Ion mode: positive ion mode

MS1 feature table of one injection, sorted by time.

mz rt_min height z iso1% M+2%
482.312 13.74 3.1e1 - - -
435.250 13.74 2.9e1 - - -
599.415 13.74 2.6e1 - - -
333.140 13.74 2.5e1 - - -
338.270 13.74 2.2e1 - - -
615.414 13.74 2.2e1 - - -
482.324 13.75 2.5e1 - - -
418.247 13.76 2.8e1 - - -
113.015 13.76 2.8e1 - - -
113.012 13.77 2.9e1 - - -
457.235 13.78 4.5e1 - - -
140.994 13.78 3.1e1 - - -
263.237 13.79 4.7e1 - - -
743.472 13.79 2.4e1 - - -
545.383 13.81 8.7e1 - - -
747.428 13.81 8.0e1 1 44 -
546.373 13.82 4.4e1 - - -
742.466 13.82 3.6e1 - - -
141.960 13.84 2.2e1 - - -
141.985 13.85 3.6e1 - - -
457.224 13.88 2.7e1 - - -
140.992 13.89 3.7e1 - - -
505.253 13.89 3.6e1 - - -
508.331 13.92 2.2e1 - - -
491.166 13.93 2.7e1 - - -
141.984 13.94 3.7e1 - - -
615.410 13.96 4.2e1 - - -
618.418 13.97 3.2e1 - - -
113.015 13.97 3.1e1 - - -
143.961 13.98 6.3e1 - - -
115.966 13.99 3.0e1 - - -
186.978 13.99 2.8e1 - - -
533.403 13.99 2.3e1 - - -
633.418 14.00 5.0e1 - - -
243.884 14.00 3.9e1 - - -
616.412 14.00 3.1e1 - - -
617.417 14.02 5.6e1 - - -
145.959 14.02 2.4e1 - - -
184.986 14.03 5.7e1 - - -
182.964 14.03 3.2e1 - - -
